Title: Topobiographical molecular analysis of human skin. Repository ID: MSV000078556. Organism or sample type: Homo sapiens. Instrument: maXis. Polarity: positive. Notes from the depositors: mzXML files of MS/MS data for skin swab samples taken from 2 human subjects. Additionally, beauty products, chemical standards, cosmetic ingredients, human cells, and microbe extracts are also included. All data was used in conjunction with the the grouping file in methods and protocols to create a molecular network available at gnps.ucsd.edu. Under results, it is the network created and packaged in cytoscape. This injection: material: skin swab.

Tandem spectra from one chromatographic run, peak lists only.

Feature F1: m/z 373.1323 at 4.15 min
abundant: [344.0996 343.0824 329.0656 327.0509 299.0571 285.0862 271.0392 270.0483 269.0984 249.0756 241.0430 162.0663 153.0199 148.0501 147.1106 144.9555 125.0252 117.0707]

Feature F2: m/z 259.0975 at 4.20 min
abundant: [259.0941]
less abundant: [257.2476 241.1603 238.1625 227.1162 219.2039 217.0843 183.1163 169.0186 164.0771 163.1489 139.1128 121.1017 118.0948 111.1166 109.0660 101.0628]
low abundance: [97.1020]

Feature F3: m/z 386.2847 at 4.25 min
abundant: [386.2791]
less abundant: [182.0913]
low abundance: [371.2393 361.2468 348.2313 307.1789 293.2185 265.1211 235.0827 212.1040 209.0488 166.0631 163.0320 161.0958 137.0196 134.0961 133.0850 109.0783]

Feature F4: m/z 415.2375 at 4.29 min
abundant: [415.2318]
less abundant: [413.2527 413.2079 399.2347 397.2209 245.1407 227.1292]
low abundance: [381.2344 380.2209 368.1530 349.1704 228.1328 218.1576 189.1123 155.1138 125.0989 97.1009 75.0525]

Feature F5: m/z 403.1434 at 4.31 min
abundant: [403.1386]
less abundant: [401.1802 385.2364 329.0638 327.0812 287.0532 183.0920 157.0188]
low abundance: [378.1829 302.0827 300.0530 297.0780 284.0647 275.0752 169.0702 149.0241 107.0839 98.9730]

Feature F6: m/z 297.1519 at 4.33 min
abundant: [107.0494]
less abundant: [275.2612 257.2462 255.1674 133.0667 108.0507]
low abundance: [258.2462 257.0734 239.2393 223.0179 202.1050 197.0076 161.0958 155.1065 146.1043 144.0759 131.1051 111.1139]

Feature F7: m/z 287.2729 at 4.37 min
abundant: [287.2697 226.2168]
less abundant: [270.2411 227.2184]
low abundance: [285.2802 271.2455 264.0928 242.2080 235.2074 228.2200 226.1793 215.1990 201.9920 198.0891 158.0620 149.1367 114.0572 101.0587]

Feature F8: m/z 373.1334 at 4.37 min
abundant: [373.1298]
less abundant: [341.0614 328.0607 323.0522 315.0797 313.0681 299.0504 296.0657 295.0623 285.0763 181.0158 153.0188]
low abundance: [357.1024 311.0941 285.0411 283.0588 278.0027 268.0706]

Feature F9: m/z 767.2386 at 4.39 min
abundant: [396.1122 395.1099]
less abundant: [763.4318 758.4301 676.8579 587.3312 580.0015 411.3147 397.1252 381.0899 365.0687 344.2396 210.0762 184.0753 147.1178 145.0584]
low abundance: [542.2181 499.9250]

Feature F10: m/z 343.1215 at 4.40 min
abundant: [343.1169]
less abundant: [313.0696 163.0743 153.0190]
low abundance: [324.2206 314.0758 285.0722 267.1923 250.1921 249.1845 228.1237 182.1183 181.0145 175.1440 171.0990 133.0655 125.0236 105.0307]

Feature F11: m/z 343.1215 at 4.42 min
abundant: [343.1184]
less abundant: [163.0748 153.0184]
low abundance: [341.2760 324.2199 313.0714 286.0894 285.0707 250.1838 249.1824 228.1221 189.1113 182.1169 181.0129 178.9975 164.0806 133.0672 105.0299]

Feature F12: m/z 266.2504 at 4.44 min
abundant: [264.2301 248.1727 223.2229 219.0808 189.0884 171.0277 166.9803 165.0616 153.1000 147.1178 126.0231 125.0963 123.1157 119.0799 109.0536 107.0890 93.0535 91.0525]

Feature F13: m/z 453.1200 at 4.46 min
abundant: [453.1155]
less abundant: [451.2438 439.0951 433.2068 423.0747 217.0520]
low abundance: [435.2783 424.0485 369.2106 288.1476 285.1787 285.0679 261.0997 149.0581 133.0867 123.1184 113.1312 105.0649]

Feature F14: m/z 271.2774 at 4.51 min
abundant: [254.2477 241.2340 240.2321]
less abundant: [269.1732 251.2029 236.1814 229.9955 224.1833 197.0690 149.1309 143.0777 117.9996 114.9678 111.1207 109.1017 108.0819 105.0681 99.0838]

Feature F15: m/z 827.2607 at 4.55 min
abundant: [425.1215]
less abundant: [427.1214 426.1242 424.1110 423.1049 395.0691]
low abundance: [827.2509 599.3318 503.3095 427.1519 425.2332 410.0971 408.0795 396.0756 393.0635 377.0752 255.2277 240.2353]

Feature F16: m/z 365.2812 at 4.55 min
abundant: [365.2773]
less abundant: [307.2752 262.2171]
low abundance: [362.7705 347.7012 322.3132 308.2756 267.1484 249.1478 247.0778 241.2406 239.0869 193.1562 166.1259 127.0564 126.0534 121.0689 105.0752]

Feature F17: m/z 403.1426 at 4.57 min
abundant: [403.1384]
less abundant: [401.1273]
low abundance: [371.1050 358.0697 353.0648 343.0788 329.0728 325.0692 315.0487 314.0760 299.0534 297.0781 283.0520 269.0393 256.0658 241.0669 231.0762 227.0682]

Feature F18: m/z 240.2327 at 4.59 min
abundant: [240.2325]
less abundant: [163.0763]
low abundance: [203.1719 202.0823 196.1211 183.1736 181.1307 181.1013 174.9578 169.9295 167.1086 165.1637 165.0895 142.1304 133.0299 123.0390 109.1037 95.0916]

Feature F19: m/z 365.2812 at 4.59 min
abundant: [365.2798 262.2144]
less abundant: [363.2434 349.2172 329.2385 307.2724 241.2271 240.2255 234.0595 192.0166 155.0890 147.0511 139.0471 126.0510 123.0831 121.0438 120.0820 112.0511]

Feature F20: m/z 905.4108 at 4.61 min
abundant: [905.3975]
less abundant: [779.3786 740.4258 690.2945 572.3086 505.3315 505.2706 496.3218 462.2595 455.2206 235.1040 229.1008 202.1445 177.0520 117.0706]
low abundance: [700.3549 403.2779 338.1946]

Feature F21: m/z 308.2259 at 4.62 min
abundant: [308.2217]
less abundant: [119.0841 115.0531]
low abundance: [306.1920 289.1861 283.1578 275.1294 242.0347 223.1278 220.1296 213.1622 208.1070 176.1169 169.0806 143.0920 106.0638 95.0920 94.0649]

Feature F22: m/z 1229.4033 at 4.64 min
abundant: [827.2479 425.1214]
less abundant: [829.2607 828.2542 426.1237 410.0983 395.0754]
low abundance: [827.1567 826.6536 443.1342 427.1258 412.1050 411.1023 397.0797 396.0760 395.2060 209.0833 121.0010]

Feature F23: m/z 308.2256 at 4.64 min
abundant: [308.2223]
less abundant: [257.2047 233.1602]
low abundance: [293.2172 290.9149 256.1822 251.1255 247.0808 240.1024 235.1285 217.1194 193.1092 162.1296 142.0807 137.0918 135.1158 113.0932 105.0731]

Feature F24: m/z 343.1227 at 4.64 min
abundant: [343.1178 240.2321]
less abundant: [285.0765 163.0753 153.0166]
low abundance: [327.0844 313.0721 299.0852 284.0677 270.0572 266.0577 257.0708 256.0699 241.2352 226.2175 211.0761 178.9992 118.0397]

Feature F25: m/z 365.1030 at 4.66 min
abundant: [365.1005]
less abundant: [363.2641 363.2237 351.9550 249.0996 207.1015 139.0752 120.0777 119.0624]
low abundance: [348.2190 292.9973 285.2849 282.1650 267.2661 234.0170 209.0861 163.0676 129.1015]

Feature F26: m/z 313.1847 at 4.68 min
abundant: [313.1816]
less abundant: [311.2657 280.2633 268.2704 149.0583]
low abundance: [311.2212 271.2681 251.2041 250.2505 249.1652 241.0088 217.1661 196.1434 190.0107 182.1033 126.0587 125.0962 105.0385]

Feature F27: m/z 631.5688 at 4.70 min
abundant: [316.2836]
less abundant: [317.2875 298.2751 280.2622]
low abundance: [318.2937 281.2659 278.2424 270.1103 263.1566 260.2353 252.2704 251.2553 250.2508 210.2261 197.1883 133.0850 109.1034 108.0840]

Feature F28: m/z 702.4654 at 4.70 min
abundant: [317.2885 316.2838]
less abundant: [299.2737 298.2724 281.2644 280.2642 214.2194]
low abundance: [409.1539 278.2466 262.2491 260.2372 252.2767 251.0625 250.2509 198.1926 106.0802 96.0829 95.0867]

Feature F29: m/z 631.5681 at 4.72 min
abundant: [316.2855 298.2727]
less abundant: [317.2873 299.2791 280.2630 250.2486]
low abundance: [475.2592 400.2376 318.2847 316.3481 295.1761 281.2755 279.1342 260.2396 252.2579 154.1201 124.0756 91.0582]

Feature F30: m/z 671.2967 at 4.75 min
abundant: [671.2879]
less abundant: [669.2699]
low abundance: [669.3602 668.3350 653.3646 652.3369 651.3168 619.3298 567.3354 419.2600 397.2381 382.2398 377.0065 339.8642 311.1398 292.1269 177.1118 173.0804]

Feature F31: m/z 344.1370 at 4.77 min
abundant: [342.3573 335.1960 320.6590 314.0537 291.0736 273.0644 255.2507 252.0854 251.0803 240.2312 226.1075 181.0586 163.0743 163.0240 156.0736 155.0709 145.0141 111.0449]

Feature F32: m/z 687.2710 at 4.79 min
abundant: [687.2614]
less abundant: [455.1364 323.2344 234.1477 113.0635]
low abundance: [685.4063 667.8361 554.5040 426.0732 414.2309 363.1651 353.2204 177.1155 155.0965 145.0703 139.0564 135.0763 124.0799]

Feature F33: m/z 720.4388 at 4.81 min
abundant: [433.1494 403.1043 288.2896]
less abundant: [455.1195 434.1547 417.1245 404.1096 385.0848 289.2924 270.2812]
low abundance: [716.3149 594.3481 545.0736 357.0930 259.1181 137.0848 133.0849 106.0874]

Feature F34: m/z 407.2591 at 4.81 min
abundant: [407.2543 389.2446]
less abundant: [390.2560 121.0394]
low abundance: [405.2526 393.1967 388.2725 344.1622 343.2039 290.1727 277.1745 265.1535 207.0614 191.0371 181.1227 167.1087 144.9818 109.1013]

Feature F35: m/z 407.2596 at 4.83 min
abundant: [407.2541]
less abundant: [389.2444]
low abundance: [405.2625 393.2639 390.2429 388.3079 372.0507 299.1413 297.1947 185.1017 183.0652 173.0147 167.0471 157.1011 143.1111 121.0381 113.1038 107.0551]

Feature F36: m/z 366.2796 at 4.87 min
abundant: [348.2647 156.0763 111.0745 110.0709]
less abundant: [350.2783 326.1145 324.1321 320.2679 319.2043 267.2585 243.0987 225.0788 158.0743 150.0208 121.0403 111.1164]

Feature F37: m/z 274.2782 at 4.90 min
abundant: [256.2632]
less abundant: [257.2666 238.2548 226.2617]
low abundance: [258.1590 239.2431 236.0959 227.1311 158.9606 151.1089 141.1297 141.0931 139.1151 139.0706 137.0918 113.0657 99.0423 97.0969]

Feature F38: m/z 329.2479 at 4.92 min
abundant: [329.2431 294.2776 147.0756 130.0499 129.0657]
less abundant: [327.1993 312.2883 295.2836 286.2833 264.2676 200.2021 197.1109 183.1765 151.1114 149.0622 105.0344 101.0695 98.9844]

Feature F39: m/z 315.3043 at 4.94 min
abundant: [315.3007 298.2738 254.2477]
less abundant: [280.2655 255.2487 149.0590]
low abundance: [313.2052 299.2762 279.1595 277.2199 273.1642 268.2588 265.1503 214.2260 135.1211 119.1102 113.0594 109.1055]

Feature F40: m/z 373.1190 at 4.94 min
abundant: [358.1088 327.0568 300.0876 300.0609 283.0677 280.1083 271.0573 257.0417 256.0709 253.0922 235.2444 229.0462 211.0158 186.0090 183.0268 181.0666 161.0959 149.0946]

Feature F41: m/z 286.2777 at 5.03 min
abundant: [268.2636]
less abundant: [269.2668 238.2529]
low abundance: [268.1596 255.2441 252.9623 251.2457 250.2487 205.1860 192.1819 189.1757 181.1869 142.1256 121.1047 113.0593 109.0991 108.9538 93.0706]

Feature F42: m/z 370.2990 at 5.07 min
abundant: [254.2479]
low abundance: [365.1786 361.2619 356.2084 351.1050 348.6691 336.2924 335.2105 328.2256 317.2396 313.1100 311.1902 302.1816 293.2082 255.2533 177.0547 173.1218 118.0861]

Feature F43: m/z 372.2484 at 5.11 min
abundant: [356.2121 254.2484]
less abundant: [370.2868 357.2166 355.2560 341.1885 340.1820 327.3113 316.6945 311.1483 284.1421 281.0839 257.1536 255.2524 251.2987 235.1212 159.0756 109.1012]

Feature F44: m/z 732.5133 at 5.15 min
abundant: [318.3003]
less abundant: [319.3022 316.3202 282.2770]
low abundance: [732.5039 438.1989 437.1914 415.2097 389.7508 320.3085 317.3263 301.2942 300.2911 283.2781 270.2771 264.2668 119.0885 111.1144]

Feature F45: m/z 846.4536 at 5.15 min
abundant: [437.1935 415.2114 119.0860]
less abundant: [438.1966 433.2415 432.2384 416.2148 135.0804 120.0888]
low abundance: [434.1889 417.2162 397.1987 295.1181 282.1369 281.1368 129.0570 111.0453 107.0861]

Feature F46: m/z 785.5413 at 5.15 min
abundant: [371.3269 268.2643]
less abundant: [372.3307 269.2670]
low abundance: [437.1989 373.3327 270.2680 211.2058]

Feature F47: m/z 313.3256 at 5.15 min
abundant: [269.2685 268.2643 149.0591]
less abundant: [311.2202 297.2323 271.2597 249.2229 236.0836 207.1387 193.1671 163.1107 160.0452 147.1226 145.0904 137.1313 113.0995 105.0664 105.0322]

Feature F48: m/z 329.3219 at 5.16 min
abundant: [268.2632]
less abundant: [269.2691]
low abundance: [327.2574 327.2250 291.1895 282.2418 275.2052 268.2119 263.1372 250.1874 206.0794 183.1054 139.0776 129.0880 123.1206 123.0809 112.0784 95.0826]

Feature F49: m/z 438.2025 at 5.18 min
abundant: [438.1971 435.2839]
less abundant: [425.2487 420.2167 409.2687 399.8237 391.1649 365.1645 338.3065 321.1432 282.1415 279.2436 264.0570 196.0264 137.0987 134.0638 125.1007 93.0438]

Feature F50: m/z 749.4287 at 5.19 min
abundant: [438.2012 437.1945]
less abundant: [661.3167 606.7032 447.2682 439.1852 433.2106 415.2068 335.2193 313.1487 309.2206 238.1040 155.0742 135.0763 125.0984]
low abundance: [281.0772 270.2833 240.2224]

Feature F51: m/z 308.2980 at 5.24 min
abundant: [308.2953]
less abundant: [306.2361 290.2843]
low abundance: [306.2818 279.1406 277.2703 271.2026 261.1767 249.1400 235.1710 218.0871 207.1071 206.9326 191.1085 177.1552 147.1177 133.0964 93.0562]

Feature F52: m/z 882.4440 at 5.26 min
abundant: [882.4327 155.0706]
less abundant: [866.4075 865.4017 261.1317 243.1277 217.1054 173.0782 111.0441]
low abundance: [867.4233 741.3281 625.2957 389.1728 221.1149 218.1123 199.0975 156.0764 113.0619]

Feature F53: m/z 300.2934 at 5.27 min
abundant: [283.2830 282.2799]
less abundant: [264.2700 258.2567 257.2479 252.2710 239.2366 103.0763]
low abundance: [287.1427 265.2719 258.1716 165.1304 163.1437 163.1107 157.0847 155.1411 149.1343 141.1343]

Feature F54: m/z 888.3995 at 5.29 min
abundant: [888.3929]
low abundance: [886.4261 867.4116 759.3395 752.8120 727.2847 709.1852 446.1212 436.5069 316.3185 315.2033 273.0722 205.1947 156.0723 155.0767 136.0486 128.0667 97.1010]

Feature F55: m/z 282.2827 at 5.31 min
abundant: [282.2798]
less abundant: [252.2687]
low abundance: [265.1406 264.2684 263.1566 253.2709 252.0684 248.2478 243.2350 241.8739 231.2122 208.0869 199.2127 151.0688 137.1360 135.0810 121.1038 95.0703]

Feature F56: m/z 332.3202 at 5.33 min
abundant: [149.0598]
less abundant: [314.3038 150.0628 105.0331]
low abundance: [318.2732 315.3074 313.2189 297.2978 296.2924 284.2977 179.1853 165.1238 160.1156 125.1340 121.1007 121.0666 106.0387 91.0514]

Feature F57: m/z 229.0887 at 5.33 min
abundant: [229.0863 151.0387]
less abundant: [95.0489]
low abundance: [219.1100 209.0113 192.1791 184.9231 181.9531 168.0583 163.9414 152.0427 150.9623 140.0629 114.9763 109.0265 108.0209 106.0433 105.0331]

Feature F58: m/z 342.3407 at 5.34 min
abundant: [340.1072 326.2127 325.1998 319.1618 305.2541 283.0244 267.0084 265.0110 193.1533 189.1156 174.9972 163.0763 160.9948 153.0900 145.9697 137.0615 135.1156 105.0323]

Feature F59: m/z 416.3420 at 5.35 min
abundant: [416.3371]
less abundant: [414.2842 371.0446 331.2076 283.0253 265.0146 176.1010 150.0683 149.0593 139.1221 119.0889 105.0317]
low abundance: [413.3291 397.3483 333.0337 311.1466 197.0103 107.0839]

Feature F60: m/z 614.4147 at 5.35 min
abundant: [300.2900 282.2780]
less abundant: [579.3696 578.3316 556.3737 337.1085 301.2979 299.2545 282.1483 253.2711 252.2708 224.9907 217.1076 149.0539 143.1158 127.0764 116.9997 97.0657]

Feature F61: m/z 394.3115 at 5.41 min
abundant: [348.3115 156.0772 111.0745 110.0698]
less abundant: [392.2040 376.2944 352.2270 349.3093 348.2902 313.1767 309.1926 263.0822 216.1272 157.0845 139.0658 138.0641 106.0351 105.0363]

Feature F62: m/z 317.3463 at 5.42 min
abundant: [149.0593]
less abundant: [315.1957 298.3128 263.2327 245.2292 219.0982 189.1702 183.1734 153.0488 150.0643 113.0973 105.0327]
low abundance: [299.2751 262.2251 255.9179 158.1043 117.0813 99.0897]

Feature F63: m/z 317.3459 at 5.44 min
abundant: [149.0592 105.0319]
less abundant: [299.2696 298.1618 297.2980 281.2437 279.2237 263.2372 242.0315 230.1612 155.1410 150.0619 141.1697 125.1309 125.0957 123.0821 121.1026 97.1009]

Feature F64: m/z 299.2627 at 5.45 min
abundant: [284.2942]
less abundant: [275.2575 266.2848 258.2489 257.2491 254.2868 240.2668 163.1462]
low abundance: [281.0705 274.1661 266.1320 213.0806 179.1880 165.1662 149.1357 129.0698 109.1012 95.0856]

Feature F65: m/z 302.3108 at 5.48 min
abundant: [284.2939]
less abundant: [285.2956 265.1414 254.2854 113.0614]
low abundance: [263.1983 255.2981 251.1982 245.0783 241.2743 209.1866 183.1134 127.0047 125.0973 119.0797 112.1205 111.1154 95.0896]

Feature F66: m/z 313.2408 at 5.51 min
abundant: [296.2942]
less abundant: [311.1303 298.3005 297.2953 295.2287 278.2144 277.2154 266.2762 249.2177 211.1696 175.1471 161.1335 149.1362 149.0593 147.1200]
low abundance: [231.2152 212.1733 133.1000]

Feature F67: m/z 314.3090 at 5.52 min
abundant: [296.2949 149.0605]
less abundant: [297.2988 295.2294 278.2226 277.2176 266.2824 249.2189 155.1427 135.1179 105.0350]
low abundance: [280.2590 250.2345 245.2278 227.0979 163.0802 158.0968 123.1184]

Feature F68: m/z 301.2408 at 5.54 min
abundant: [285.2827 258.2451 248.2102 212.2377 118.0558 117.0552]
less abundant: [283.2715 268.2672 232.8445 213.1680 209.1896 189.0500 139.1127 123.1175 121.1049 107.0839 97.0951 91.0544]

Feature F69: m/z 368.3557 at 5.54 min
abundant: [368.3503]
less abundant: [366.1425 351.2694 348.2510 330.2097 320.2318 214.1648 151.1529 147.0787 130.0525 123.1162 116.0725 105.0710]
low abundance: [366.2506 207.1673 161.1337 145.0992 91.0506]

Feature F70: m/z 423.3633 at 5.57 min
abundant: [321.2981 320.2956]
less abundant: [423.3573]
low abundance: [421.3174 420.3168 405.3249 365.1306 322.3070 305.2238 298.0762 249.0944 221.1337 203.0587 179.1307 173.1193 141.1158 133.0851 121.1060]

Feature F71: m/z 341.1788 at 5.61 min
abundant: [191.1058]
less abundant: [339.2531 325.1423 192.1103 173.0954 163.0752 147.0789 145.0643 135.0786 133.0654 107.0490]
low abundance: [339.2083 339.1072 323.1655 161.0958 145.1003 129.0684 121.1038]

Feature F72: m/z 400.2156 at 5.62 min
abundant: [398.3254]
less abundant: [339.2546 312.6600 287.1623 237.2175 185.1531 165.0998 142.0215]
low abundance: [354.1927 313.1769 313.1312 305.2273 263.1243 249.1445 209.1511 190.0656 166.0848 131.0880]

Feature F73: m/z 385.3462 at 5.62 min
abundant: [385.3416]
less abundant: [383.2440 339.3384 323.3107 322.3127 322.2523 321.2288 164.1152 155.0891 147.1136 132.0618 127.0832]
low abundance: [284.2662 224.1624 201.0803 150.9867 149.0994 130.0846]

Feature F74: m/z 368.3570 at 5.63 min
abundant: [366.1949 366.1362 352.2459 334.9303 325.1999 306.2110 268.1500 263.2017 254.2479 247.2276 245.2279 193.1257 192.1130 155.0965 147.1129 117.0728 106.0474 105.0732]
